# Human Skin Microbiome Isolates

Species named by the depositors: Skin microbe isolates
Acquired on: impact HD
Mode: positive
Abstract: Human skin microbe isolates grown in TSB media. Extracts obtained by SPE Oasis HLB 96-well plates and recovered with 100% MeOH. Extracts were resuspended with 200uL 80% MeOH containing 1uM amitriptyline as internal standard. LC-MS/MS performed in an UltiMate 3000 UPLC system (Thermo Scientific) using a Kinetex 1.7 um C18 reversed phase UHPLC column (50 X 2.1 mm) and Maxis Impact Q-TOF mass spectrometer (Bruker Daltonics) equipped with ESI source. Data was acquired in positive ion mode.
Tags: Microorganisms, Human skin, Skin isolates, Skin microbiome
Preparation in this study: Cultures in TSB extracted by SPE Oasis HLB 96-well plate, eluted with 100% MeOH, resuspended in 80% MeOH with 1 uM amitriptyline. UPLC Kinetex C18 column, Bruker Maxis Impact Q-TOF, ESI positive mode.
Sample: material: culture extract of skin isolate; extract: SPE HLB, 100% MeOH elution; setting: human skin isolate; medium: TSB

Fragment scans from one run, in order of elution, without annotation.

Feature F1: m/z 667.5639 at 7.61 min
> (115.055 100)
> (351.292 61)
> (667.561 37)
> (369.302 33)
> (352.280 32)
> (116.039 16)
> (283.246 15)
> (311.283 15)
> (237.202 12)
> (333.281 10)
> (116.060 9)
> (370.308 9)
> (353.281 7)
> (387.311 6)
> (159.051 5)
> (312.282 5)
> (133.066 5)
> (70.027 5)
> (649.554 5)
> (665.591 4)
> (309.277 4)
> (305.281 3)
> (495.260 3)
> (254.230 3)
> (137.029 3)
> (552.321 3)
> (664.484 3)
> (97.066 3)

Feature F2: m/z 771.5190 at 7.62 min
> (194.981 100)
> (603.536 19)
> (771.517 17)
> (577.516 16)
> (578.518 9)
> (599.497 7)
> (195.985 6)
> (604.537 6)
> (196.969 3)
> (600.502 3)
> (265.243 3)
> (176.969 3)
> (339.283 3)
> (123.013 3)
> (355.067 3)
> (247.221 3)
> (769.298 3)
> (579.521 2)
> (184.049 2)
> (267.095 2)
> (299.048 2)
> (441.234 2)

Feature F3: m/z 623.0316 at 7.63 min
> (540.004 100)
> (623.032 81)
> (477.985 35)
> (558.014 31)
> (393.962 23)
> (475.990 22)
> (455.981 20)
> (415.965 15)
> (413.970 15)
> (331.942 11)
> (541.008 9)
> (351.953 8)
> (289.929 7)
> (269.920 5)
> (395.961 5)
> (457.978 5)
> (290.913 4)
> (353.949 4)
> (329.948 4)
> (125.962 4)
> (478.983 4)

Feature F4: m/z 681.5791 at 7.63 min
> (115.055 100)
> (681.580 62)
> (351.291 58)
> (369.301 57)
> (352.277 39)
> (370.305 18)
> (333.281 16)
> (116.040 13)
> (237.204 13)
> (159.051 11)
> (70.026 8)
> (353.280 7)
> (133.070 5)
> (387.308 4)
> (117.043 4)
> (311.284 4)
> (121.074 4)
> (509.453 4)
> (334.285 3)
> (663.568 3)
> (230.095 3)
> (141.042 3)
> (111.085 2)
> (306.273 2)
> (141.101 2)
> (113.039 2)
> (135.089 2)
> (238.205 2)

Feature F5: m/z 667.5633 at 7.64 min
> (115.055 100)
> (351.290 58)
> (667.563 57)
> (369.302 45)
> (352.278 33)
> (283.250 23)
> (116.040 21)
> (333.277 21)
> (159.052 18)
> (370.304 16)
> (311.282 13)
> (237.202 10)
> (353.283 8)
> (133.068 8)
> (387.321 7)
> (312.285 7)
> (116.060 6)
> (113.039 6)
> (70.027 5)
> (309.268 5)
> (334.282 5)
> (141.038 4)
> (497.284 4)
> (371.305 4)
> (473.271 4)
> (64.938 3)
> (552.316 3)
> (306.269 3)

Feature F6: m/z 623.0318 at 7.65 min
> (540.003 100)
> (623.032 84)
> (477.986 37)
> (558.015 32)
> (475.989 25)
> (393.964 23)
> (455.983 20)
> (331.943 15)
> (413.969 14)
> (415.965 14)
> (351.951 10)
> (541.005 9)
> (289.929 8)
> (457.978 7)
> (269.923 5)
> (333.938 5)
> (287.934 5)
> (353.945 5)
> (559.018 4)
> (290.913 4)
> (329.948 4)
> (274.918 4)
> (352.934 4)
> (311.935 4)

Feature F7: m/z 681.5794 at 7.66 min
> (115.056 100)
> (351.289 71)
> (369.302 68)
> (681.579 63)
> (352.277 42)
> (333.279 23)
> (116.040 21)
> (370.305 18)
> (159.052 15)
> (70.027 12)
> (353.275 9)
> (133.068 8)
> (387.316 7)
> (334.283 6)
> (141.038 6)
> (237.204 6)
> (116.059 5)
> (371.302 4)
> (83.048 4)
> (114.022 3)
> (254.233 3)
> (309.280 3)
> (123.011 2)
> (663.565 2)
> (306.272 2)
> (230.093 2)
> (255.242 2)
> (243.116 2)

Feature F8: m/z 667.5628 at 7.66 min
> (115.055 100)
> (351.289 66)
> (369.302 60)
> (667.562 49)
> (352.275 33)
> (311.283 32)
> (333.281 21)
> (283.250 19)
> (116.039 17)
> (370.303 14)
> (353.283 9)
> (133.067 9)
> (70.027 9)
> (312.287 8)
> (237.204 8)
> (387.315 8)
> (495.264 7)
> (159.051 6)
> (116.056 6)
> (284.246 5)
> (141.039 4)
> (552.322 4)
> (305.282 4)
> (665.573 4)
> (664.427 3)
> (496.271 3)
> (219.187 3)
> (335.175 3)

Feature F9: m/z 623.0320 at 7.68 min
> (540.004 100)
> (623.032 86)
> (477.985 40)
> (558.015 32)
> (393.963 25)
> (475.990 22)
> (455.981 19)
> (413.969 15)
> (415.966 15)
> (331.943 12)
> (541.008 10)
> (289.929 7)
> (351.951 7)
> (353.946 6)
> (457.980 5)
> (269.923 5)
> (395.961 5)
> (373.955 5)
> (125.962 5)
> (329.947 5)
> (290.913 4)
> (478.983 4)
> (291.923 4)
> (287.934 4)
> (309.939 4)
> (333.939 4)

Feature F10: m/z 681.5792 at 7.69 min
> (115.055 100)
> (681.580 68)
> (351.290 62)
> (369.303 53)
> (352.276 37)
> (116.040 17)
> (370.304 14)
> (70.026 13)
> (333.280 11)
> (116.058 10)
> (353.279 9)
> (133.067 8)
> (387.314 7)
> (159.052 7)
> (237.203 7)
> (509.453 6)
> (311.280 5)
> (334.279 5)
> (354.285 3)
> (109.068 3)
> (141.037 3)
> (371.311 3)
> (95.053 3)
> (297.266 2)
> (306.270 2)
> (114.023 2)
> (238.208 2)
> (678.451 2)

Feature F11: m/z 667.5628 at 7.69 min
> (115.056 100)
> (351.291 57)
> (369.303 49)
> (667.562 38)
> (352.279 24)
> (311.283 17)
> (370.306 13)
> (283.250 13)
> (333.279 12)
> (133.069 9)
> (116.040 9)
> (237.203 7)
> (353.281 6)
> (387.310 6)
> (70.027 5)
> (116.059 5)
> (334.287 4)
> (87.056 4)
> (159.051 3)
> (149.108 3)
> (312.283 3)
> (388.311 3)
> (284.252 3)
> (665.594 3)

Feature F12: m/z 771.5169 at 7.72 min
> (194.981 100)
> (771.518 18)
> (603.535 14)
> (577.519 12)
> (578.524 8)
> (599.501 6)
> (604.546 4)
> (109.071 3)
> (265.239 2)
> (600.504 2)
> (95.052 2)

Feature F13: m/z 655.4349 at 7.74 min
> (655.433 100)
> (460.291 99)
> (461.292 32)
> (445.265 26)
> (446.269 12)
> (115.054 8)
> (255.119 7)
> (244.113 5)
> (283.244 5)
> (652.570 5)
> (351.295 4)
> (269.231 4)
> (462.297 3)
> (284.256 3)
> (370.303 3)
> (190.884 3)
> (282.265 3)
> (388.328 3)
> (352.287 3)
> (181.062 3)
> (297.265 3)
> (653.340 3)

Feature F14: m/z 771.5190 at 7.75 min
> (194.981 100)
> (577.519 15)
> (603.534 14)
> (771.517 9)
> (578.517 6)
> (599.503 6)
> (195.983 5)
> (176.968 5)
> (604.536 4)
> (239.217 3)
> (515.273 3)
> (135.090 2)
> (196.986 2)
> (507.266 2)
> (768.729 2)

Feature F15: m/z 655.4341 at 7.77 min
> (460.290 100)
> (655.435 79)
> (445.265 42)
> (461.292 27)
> (244.114 10)
> (352.286 7)
> (446.266 7)
> (462.297 5)
> (115.055 5)
> (353.279 5)
> (116.040 5)
> (283.245 5)
> (370.308 4)
> (652.570 4)
> (197.108 4)
> (478.302 4)
> (333.277 4)
> (351.290 4)
> (255.121 3)
> (228.135 3)
> (653.304 3)
> (443.283 3)
> (158.937 3)
> (311.278 3)
> (653.485 3)
> (70.026 3)
> (216.905 3)

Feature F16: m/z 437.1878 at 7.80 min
> (437.188 100)
> (435.224 5)
> (176.041 4)

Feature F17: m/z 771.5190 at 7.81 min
> (194.981 100)
> (603.533 16)
> (577.515 13)
> (771.517 10)
> (578.517 7)
> (599.502 5)
> (604.535 5)
> (339.279 3)
> (711.526 3)
> (265.233 3)
> (579.516 3)
> (121.070 2)

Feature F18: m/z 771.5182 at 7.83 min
> (194.981 100)
> (603.536 18)
> (771.523 12)
> (577.518 12)
> (599.503 7)
> (604.539 6)
> (578.525 5)
> (195.987 5)
> (579.531 3)
> (600.500 3)
> (437.190 3)
> (95.050 3)
> (265.241 3)
> (339.276 3)
> (123.085 2)
> (176.969 2)

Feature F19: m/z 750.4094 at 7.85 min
> (709.382 100)
> (711.379 55)
> (710.387 53)
> (712.382 23)
> (577.520 14)
> (713.390 6)
> (693.351 5)
> (578.521 3)
> (695.340 2)
> (579.521 2)

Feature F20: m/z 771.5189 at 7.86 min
> (194.981 100)
> (603.530 12)
> (771.519 11)
> (577.513 9)
> (578.533 6)
> (604.536 4)
> (195.986 3)
> (599.492 3)
> (176.971 3)
> (600.507 2)
> (605.542 2)
> (768.544 2)
> (579.534 2)

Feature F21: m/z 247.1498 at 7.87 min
> (124.057 100)
> (148.061 22)
> (107.028 14)
> (125.060 10)
> (165.091 8)
> (154.049 5)
> (83.025 4)
> (120.050 3)
> (65.994 3)
> (172.089 3)
> (189.092 2)

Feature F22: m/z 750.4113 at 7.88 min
> (709.384 100)
> (711.384 53)
> (710.387 50)
> (712.383 20)
> (577.517 11)
> (713.392 5)
> (693.355 4)
> (578.527 3)

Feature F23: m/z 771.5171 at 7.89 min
> (194.982 100)
> (771.517 14)
> (603.535 12)
> (577.518 12)
> (578.511 7)
> (599.502 5)
> (195.985 5)
> (604.542 4)
> (265.237 3)
> (769.349 2)
> (176.969 2)

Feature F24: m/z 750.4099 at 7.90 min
> (709.382 100)
> (711.382 58)
> (710.385 49)
> (712.387 23)
> (577.516 9)
> (693.347 3)
> (713.384 3)
> (695.337 3)

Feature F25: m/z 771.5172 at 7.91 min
> (194.981 100)
> (771.521 16)
> (603.534 15)
> (577.520 13)
> (578.523 9)
> (599.503 6)
> (604.542 6)
> (265.239 5)
> (515.261 3)
> (195.986 3)
> (339.281 3)
> (579.524 3)
> (415.213 2)
> (600.509 2)

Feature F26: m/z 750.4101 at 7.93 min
> (709.383 100)
> (711.383 54)
> (710.386 51)
> (712.386 20)
> (577.517 6)
> (713.399 3)

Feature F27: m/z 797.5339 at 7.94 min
> (194.981 100)
> (797.532 12)
> (603.531 12)
> (794.501 11)
> (198.954 7)
> (625.519 5)
> (604.536 5)
> (195.983 4)
> (626.525 3)
> (605.537 3)
> (515.274 3)
> (121.070 3)
> (265.241 2)
> (795.524 2)
> (123.086 2)

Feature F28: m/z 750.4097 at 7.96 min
> (709.381 100)
> (710.385 49)
> (711.381 47)
> (712.385 21)
> (577.514 8)
> (713.385 4)
> (283.250 3)
> (311.282 3)
> (578.522 3)
> (750.405 2)
> (693.352 2)

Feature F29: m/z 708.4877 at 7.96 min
> (708.487 100)
> (183.981 53)
> (466.256 6)
> (161.996 4)
> (378.298 4)
> (705.452 3)
> (115.056 3)
> (467.261 3)
> (224.016 3)
> (620.475 3)
> (705.566 3)
> (622.029 2)
> (187.066 2)
> (621.481 2)
> (351.166 2)
> (184.865 2)
> (201.992 2)
> (152.004 2)
> (380.304 2)
> (185.984 2)
> (665.355 2)
> (184.987 2)

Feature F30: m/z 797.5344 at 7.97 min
> (194.981 100)
> (797.534 17)
> (603.532 13)
> (794.502 11)
> (198.952 10)
> (730.468 7)
> (604.539 6)
> (625.517 6)
> (195.989 5)
> (795.507 4)
> (793.511 3)
> (176.969 3)
> (731.478 2)
> (515.269 2)
> (441.229 2)

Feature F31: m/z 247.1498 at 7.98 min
> (124.057 100)
> (148.061 26)
> (107.028 11)
> (165.090 7)
> (125.060 6)
> (83.023 4)
> (154.047 3)
> (149.060 3)
> (189.091 2)

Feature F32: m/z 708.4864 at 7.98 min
> (708.488 100)
> (183.981 49)
> (115.055 6)
> (184.984 5)
> (185.977 5)
> (224.016 5)
> (466.256 4)
> (705.512 3)
> (467.258 3)
> (184.865 3)
> (152.008 3)
> (620.461 3)
> (137.033 2)
> (161.996 2)
> (132.023 2)
> (621.450 2)
> (182.001 2)
> (64.938 2)
> (666.474 2)
> (705.563 2)
> (90.943 2)
> (471.322 2)

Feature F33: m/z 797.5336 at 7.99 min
> (194.982 100)
> (603.531 18)
> (797.533 18)
> (794.504 11)
> (198.954 11)
> (604.537 6)
> (625.510 6)
> (265.239 6)
> (730.473 5)
> (795.506 4)
> (158.938 3)
> (533.280 3)
> (626.517 3)
> (195.984 3)
> (793.497 3)
> (605.537 3)
> (731.472 3)
> (795.197 2)
> (441.232 2)

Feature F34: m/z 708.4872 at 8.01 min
> (708.487 100)
> (183.981 72)
> (160.018 7)
> (161.994 6)
> (466.251 6)
> (224.016 5)
> (115.055 5)
> (705.501 5)
> (666.477 5)
> (705.453 3)
> (413.260 3)

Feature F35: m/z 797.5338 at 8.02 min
> (194.981 100)
> (797.531 14)
> (794.512 11)
> (603.534 10)
> (604.540 9)
> (198.954 9)
> (625.513 7)
> (795.517 4)
> (730.472 4)
> (626.516 3)
> (605.541 3)
> (265.236 3)
> (793.488 3)
> (226.934 3)
> (515.268 2)
> (195.980 2)
> (109.067 2)
> (643.510 2)

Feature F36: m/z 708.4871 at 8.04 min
> (708.485 100)
> (183.981 69)
> (115.056 6)
> (705.357 5)
> (705.574 5)
> (224.016 4)
> (185.978 4)
> (184.983 4)
> (413.274 3)
> (484.265 3)
> (130.020 3)
> (201.998 3)
> (666.480 3)
> (160.014 3)

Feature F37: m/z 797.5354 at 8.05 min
> (194.981 100)
> (797.535 16)
> (603.539 13)
> (198.953 9)
> (625.521 6)
> (794.500 6)
> (265.238 5)
> (604.534 5)
> (730.473 5)
> (195.986 4)
> (793.492 3)
> (515.280 3)
> (216.962 3)
> (795.485 3)
> (795.526 2)

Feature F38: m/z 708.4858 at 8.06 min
> (708.486 100)
> (183.981 71)
> (184.985 8)
> (224.016 5)
> (466.249 5)
> (160.020 5)
> (161.998 5)
> (579.445 5)
> (413.265 4)
> (115.055 4)
> (705.565 3)
> (158.940 3)
> (704.572 3)
> (305.236 3)

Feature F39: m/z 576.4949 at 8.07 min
> (576.496 100)
> (334.260 12)
> (95.051 8)
> (184.865 6)
> (326.289 6)
> (158.945 4)
> (574.539 4)

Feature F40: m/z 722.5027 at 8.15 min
> (722.501 100)
> (183.981 50)
> (685.440 15)
> (686.438 9)
> (197.998 8)
> (480.271 6)
> (413.273 5)
> (185.975 5)
> (625.519 4)
> (161.997 4)
> (198.951 4)
> (226.933 3)

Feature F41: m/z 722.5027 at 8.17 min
> (722.501 100)
> (183.981 58)
> (685.441 20)
> (161.999 7)
> (184.984 6)
> (413.263 5)
> (198.952 5)
> (224.014 4)
> (719.526 4)
> (686.445 4)
> (185.976 4)
> (466.249 3)

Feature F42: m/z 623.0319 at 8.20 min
> (540.003 100)
> (623.033 92)
> (477.987 42)
> (558.016 41)
> (393.962 24)
> (475.989 24)
> (413.971 17)
> (455.982 15)
> (415.963 12)
> (331.943 10)
> (541.007 9)
> (289.928 8)
> (351.951 8)
> (290.916 6)
> (457.982 6)
> (329.946 6)
> (333.939 5)
> (411.975 5)
> (291.927 5)
> (395.960 4)
> (352.933 4)
> (311.936 4)

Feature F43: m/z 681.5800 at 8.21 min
> (115.055 100)
> (351.290 59)
> (369.302 54)
> (681.579 44)
> (352.275 33)
> (370.304 20)
> (333.277 20)
> (116.040 14)
> (133.069 10)
> (353.289 8)
> (237.206 7)
> (159.049 7)
> (70.025 6)
> (387.313 6)
> (121.073 5)
> (311.282 5)
> (254.230 5)
> (312.289 4)
> (141.039 4)
> (297.270 4)
> (388.318 3)
> (306.274 3)
> (495.258 3)
> (107.936 3)

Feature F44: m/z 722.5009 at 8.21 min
> (722.502 100)
> (183.981 47)
> (685.439 8)
> (185.977 4)
> (413.268 4)
> (466.256 4)
> (197.998 3)
> (152.007 3)
> (160.015 3)
> (161.993 3)
> (593.456 3)
> (226.934 2)
> (198.953 2)
> (686.439 2)
> (224.017 2)
> (480.275 2)
> (719.466 2)
> (130.022 2)
> (634.483 2)
> (90.942 2)

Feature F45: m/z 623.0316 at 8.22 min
> (540.004 100)
> (623.032 77)
> (477.986 29)
> (558.014 27)
> (393.962 24)
> (475.989 22)
> (455.982 21)
> (415.965 15)
> (413.971 13)
> (289.930 9)
> (331.944 9)
> (541.008 8)
> (351.952 7)
> (353.946 7)
> (457.977 7)
> (395.956 6)
> (291.925 6)
> (373.955 6)
> (269.922 5)
> (333.937 5)
> (287.932 5)
> (329.947 5)
> (478.985 4)
> (290.914 4)
> (311.935 4)
> (411.974 4)
> (352.937 4)
> (125.963 4)

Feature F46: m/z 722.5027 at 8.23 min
> (722.503 100)
> (183.981 59)
> (685.436 22)
> (686.440 10)
> (466.254 5)
> (480.272 4)
> (184.984 4)
> (680.493 3)
> (185.974 3)
> (224.016 3)
> (413.275 2)
> (634.490 2)
> (397.277 2)
> (152.006 2)
> (198.954 2)
> (635.488 2)
> (197.060 2)
> (498.282 2)
> (467.245 1)

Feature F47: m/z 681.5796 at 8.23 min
> (115.055 100)
> (351.291 73)
> (369.305 68)
> (681.581 68)
> (352.279 36)
> (333.276 23)
> (116.039 18)
> (370.307 15)
> (133.068 12)
> (159.052 11)
> (551.335 8)
> (116.057 7)
> (607.389 7)
> (495.267 6)
> (388.312 5)
> (387.308 5)
> (679.433 5)
> (311.289 5)
> (109.068 4)
> (160.056 4)
> (353.274 4)
> (334.279 4)
> (97.041 4)
> (305.281 4)

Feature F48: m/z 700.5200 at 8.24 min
> (161.997 100)
> (160.018 59)
> (130.020 43)
> (202.034 21)
> (391.285 14)
> (194.981 11)
> (203.036 11)
> (137.040 9)
> (162.998 9)
> (311.284 8)
> (697.648 8)
> (156.021 7)
> (158.937 7)
> (114.007 6)
> (698.329 6)
> (115.985 6)
> (174.035 6)
> (312.286 5)
> (163.994 5)
> (509.446 5)
> (697.444 5)
> (563.462 5)
> (84.009 4)
> (226.932 4)
> (577.516 4)

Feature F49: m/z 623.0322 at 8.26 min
> (540.004 100)
> (623.032 93)
> (477.985 38)
> (558.015 28)
> (393.963 27)
> (475.990 23)
> (455.981 16)
> (415.963 14)
> (541.009 13)
> (331.942 12)
> (413.968 12)
> (351.951 10)
> (457.985 7)
> (478.982 6)
> (373.957 5)
> (289.933 5)
> (269.922 5)
> (559.016 5)
> (290.915 5)
> (311.934 4)

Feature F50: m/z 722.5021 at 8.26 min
> (685.438 100)
> (722.503 51)
> (686.443 33)
> (183.981 27)
> (551.327 5)
> (495.263 5)
> (663.454 5)
> (607.391 4)
> (552.327 3)
> (480.268 3)
> (687.439 3)
> (224.017 3)
> (496.261 3)
> (413.277 2)
> (184.985 2)
> (608.402 2)

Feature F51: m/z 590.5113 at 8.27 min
> (590.510 100)
> (587.546 19)
> (348.277 13)
> (588.556 10)
> (326.294 7)
> (310.299 2)
> (327.300 2)
> (349.280 2)
> (158.946 2)
